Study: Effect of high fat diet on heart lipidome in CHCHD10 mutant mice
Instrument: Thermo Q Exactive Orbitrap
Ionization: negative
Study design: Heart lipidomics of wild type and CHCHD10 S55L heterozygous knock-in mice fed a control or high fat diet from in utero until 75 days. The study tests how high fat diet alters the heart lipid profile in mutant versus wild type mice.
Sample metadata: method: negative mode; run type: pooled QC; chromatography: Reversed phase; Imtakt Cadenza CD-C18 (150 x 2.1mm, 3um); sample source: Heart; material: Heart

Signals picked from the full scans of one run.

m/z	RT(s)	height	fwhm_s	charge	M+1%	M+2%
219.0143	960	6.2e5	123	-	-	-
747.4969	960	5.1e5	7	-	-	-
212.5197	960	4.7e5	7	-	-	-
212.3922	960	1.4e5	11	-	-	-
849.9172	960	5.3e5	7	-	-	-
212.8934	962	5.8e5	13	-	-	-
950.5779	962	4.9e5	4	-	-	-
850.9092	962	3.7e5	13	-	-	-
851.2232	963	6.8e5	7	1	32	-
1546.1038	963	5.6e5	11	1	150	-
847.5337	963	4.8e5	7	-	-	-
902.5301	965	4.0e5	6	-	-	-
693.9967	966	3.9e5	12	-	-	-
743.5565	967	5.3e5	6	-	-	-
792.5492	967	4.0e5	9	-	-	-
894.5489	968	5.7e5	4	1	61	-
951.2340	968	4.9e5	8	-	-	-
852.2101	968	1.4e5	4	-	-	-
859.5330	969	8.4e5	16	-	-	-
814.5609	969	6.3e5	13	-	-	-
773.5274	969	6.2e5	17	-	-	-
953.2316	969	5.6e5	6	-	-	-
952.2349	969	5.4e5	6	-	-	-
313.0780	969	2.8e5	4	-	-	-
1544.0674	970	2.5e5	11	1	109	-
741.5187	970	2.0e5	12	-	-	-
866.5464	970	9.2e5	12	-	-	-
817.5555	970	4.6e5	4	-	-	-
808.5480	970	2.4e5	4	-	-	-
774.5366	971	2.1e5	10	-	-	-
816.5557	972	5.1e5	10	-	-	-
977.5386	972	3.5e5	11	-	-	-
946.5688	972	3.2e5	9	-	-	-
733.5032	972	3.0e5	9	-	-	-
861.5421	972	2.2e5	8	-	-	-
215.0095	973	3.6e5	19	-	-	-
215.8578	973	8.3e4	9	-	-	-
893.5664	973	7.1e5	11	-	-	-
1006.5326	973	1.5e5	8	1	96	-
874.5578	973	1.4e5	6	-	-	-
1206.7539	974	3.9e5	8	-	-	-
236.1050	974	1.5e5	16	-	-	-
764.5149	975	3.8e5	11	-	-	-
845.5523	975	2.3e5	7	-	-	-
695.4637	976	1.5e5	6	-	-	-
960.5348	976	1.3e5	6	-	-	-
690.0055	976	1.1e5	5	-	-	-
945.5666	976	6.8e5	12	-	-	-
1576.0726	976	4.0e5	12	1	122	66
694.4815	976	3.5e5	9	-	-	-
921.5672	976	3.1e5	13	-	-	-
894.5669	976	2.6e5	7	-	-	-
978.5398	976	2.1e5	9	-	-	-
936.5356	976	1.8e5	6	-	-	-
928.5457	976	1.3e5	9	-	-	-
797.5345	976	1.3e5	11	-	-	-
1205.7515	977	4.3e5	9	-	-	-
887.5560	977	4.1e5	15	1	30	-
1556.0899	977	1.8e5	4	-	-	-
806.4953	977	1.7e5	8	-	-	-
712.4922	977	3.4e5	11	1	40	-
1266.9825	977	1.8e5	22	-	-	-
836.5804	977	1.5e5	7	1	70	-
855.4906	977	1.5e5	7	-	-	-
289.0562	977	1.0e5	10	-	-	-
838.4997	978	5.2e5	8	1	57	-
801.5501	978	1.5e5	9	-	-	-
1207.7582	978	1.2e5	7	-	-	-
249.9777	978	1.1e5	10	-	-	-
957.5957	978	1.1e5	7	-	-	-
804.5181	978	1.1e5	9	-	-	-
724.4922	978	9.9e4	5	-	-	-
844.5487	979	3.4e5	12	-	-	-
691.0009	979	2.9e5	19	-	-	-
822.5658	979	2.5e5	10	-	-	-
784.5150	979	1.4e5	5	-	-	-
732.4972	979	1.3e5	4	-	-	-
839.5435	979	3.9e5	8	-	-	-
1473.0790	979	3.4e5	6	1	73	40
525.4631	979	2.2e5	7	-	-	-
767.5191	979	2.1e5	7	-	-	-
690.5059	979	1.8e5	10	-	-	-
675.5201	979	1.7e5	8	-	-	-
884.5403	979	1.7e5	15	-	-	-
908.5192	979	1.3e5	7	-	-	-
650.9495	979	1.2e5	13	-	-	-
813.5268	980	5.2e5	15	-	-	-
818.5168	980	3.1e5	9	1	56	-
986.5344	980	2.8e5	10	-	-	-
1557.0927	980	1.5e5	6	1	72	-
1065.9940	980	1.3e5	10	-	-	-
922.5679	980	1.2e5	8	-	-	-
1453.0932	980	2.0e5	6	-	-	-
721.4800	980	1.3e5	4	-	-	-
1570.1094	980	1.3e5	4	1	86	-
928.6047	980	1.2e5	8	-	-	-
225.0401	980	1.1e5	17	-	-	-
1553.1262	982	9.3e5	11	1	101	54
883.5363	982	2.9e5	13	-	-	-
832.5421	982	2.3e5	5	-	-	-
233.1542	982	1.8e5	8	-	-	-
1518.1197	982	1.5e5	6	1	72	-
906.6156	982	1.5e5	6	-	-	-
379.2682	982	1.1e5	10	-	-	-
221.1543	982	1.1e5	8	-	-	-
242.1758	982	1.1e5	6	-	-	-
297.1527	982	1.0e5	5	-	-	-
271.0457	983	1.3e5	5	-	-	-
774.5379	983	1.3e5	6	-	-	-
294.1788	983	1.3e5	6	-	-	-
1579.1434	984	3.2e5	9	1	94	-
1454.0947	984	2.6e5	7	1	49	-
888.6454	984	2.3e5	7	-	-	-
877.5277	984	1.9e5	8	-	-	-
809.5188	985	8.6e5	11	1	76	-
325.1839	985	3.7e5	13	-	-	-
1559.0779	985	2.8e5	6	1	102	73
720.4971	985	2.6e5	5	-	-	-
799.5390	985	2.6e5	8	-	-	-
694.9942	985	2.6e5	26	-	-	-
1366.9764	985	2.5e5	9	-	-	-
814.5334	985	2.4e5	10	-	-	-
892.4866	985	1.9e5	5	-	-	-
1556.1339	985	1.6e5	8	-	-	-
309.1703	985	1.5e5	8	-	-	-
873.4887	986	2.0e5	5	-	-	-
904.5976	986	4.9e5	9	1	32	-
231.9313	986	4.0e5	13	-	-	-
903.5206	986	3.4e5	5	-	-	-
805.5380	986	3.4e5	13	-	-	-
339.1994	986	2.4e5	16	-	-	-
937.4560	986	1.7e5	8	-	-	-
924.4980	987	2.3e5	6	-	-	-
760.5214	987	1.1e5	4	-	-	-
716.5011	987	2.0e5	7	-	-	-
934.4548	988	4.3e5	6	1	70	87
872.4858	988	4.1e5	8	-	-	-
806.5384	988	2.7e5	9	-	-	-
689.5414	988	8.9e4	3	-	-	-
860.5442	989	9.1e5	10	-	-	-
835.5985	989	5.6e5	6	-	-	-
918.4798	989	5.4e5	7	1	41	-
311.1683	989	3.9e5	5	-	-	-
979.4520	989	3.9e5	9	-	-	-
902.5157	989	3.7e5	7	-	-	-
833.8911	989	3.1e5	9	-	-	-
932.5016	989	2.8e5	3	-	-	-
751.5781	989	1.2e5	4	-	-	-
208.6348	989	6.3e5	9	-	-	-
811.5305	989	2.7e5	13	-	-	-
208.5116	989	9.7e4	4	-	-	-
1567.0766	990	5.5e5	7	1	43	-
835.1527	990	2.0e5	7	-	-	-
834.5951	991	8.2e5	6	-	-	-
748.4994	991	4.2e5	12	-	-	-
1573.1687	991	3.3e5	5	-	-	-
208.8856	991	2.6e5	9	-	-	-
208.7602	991	2.2e5	6	-	-	-
1165.9869	991	4.6e5	21	-	-	-
1529.1254	992	8.3e5	4	1	94	54
1566.0712	992	5.8e5	7	-	-	-
1564.1966	992	4.5e5	4	-	-	-
781.6312	992	3.8e5	7	-	-	-
859.5163	992	2.6e5	6	-	-	-
874.5533	992	2.5e5	4	-	-	-
722.6085	992	2.3e5	8	-	-	-
716.5250	992	2.1e5	7	-	-	-
207.6353	993	2.1e5	6	-	-	-
791.5374	994	4.3e5	10	-	-	-
671.4655	994	2.9e5	10	-	-	-
1559.1069	994	8.0e5	7	1	36	-
1565.1976	994	6.3e5	6	-	-	-
759.5177	994	6.0e5	11	-	-	-
724.5013	995	4.7e5	3	-	-	-
956.5187	995	4.6e5	5	-	-	-
206.7683	996	3.4e5	5	-	-	-
1558.1020	996	7.2e5	7	-	-	-
723.4964	997	8.1e5	9	-	-	-
863.5557	997	5.7e5	3	-	-	-
827.1891	997	4.1e5	5	-	-	-
825.9416	997	4.1e5	5	-	-	-
206.8938	997	3.8e5	8	-	-	-
880.5978	997	3.7e5	2	-	-	-
844.5526	1000	8.5e5	13	-	-	-
865.5782	1001	5.2e5	11	-	-	-
213.8260	1001	3.7e5	8	-	-	-
792.5532	1002	9.0e5	7	-	-	-
869.5675	1002	5.3e5	7	-	-	-
221.5153	1002	2.1e5	7	-	-	-
822.5373	1003	8.3e5	10	-	-	-
920.5646	1003	8.2e5	11	1	46	-
863.5555	1005	5.2e5	6	-	-	-
864.5771	1005	8.9e5	8	-	-	-
221.6409	1005	5.3e5	9	-	-	-
205.1476	1005	4.1e5	7	-	-	-
233.1542	1005	1.9e5	6	-	-	-
761.9506	1008	4.6e5	5	-	-	-
219.0140	1008	6.0e5	12	-	-	-
998.6857	1008	2.3e5	7	-	-	-
880.5987	1009	6.9e5	13	-	-	-
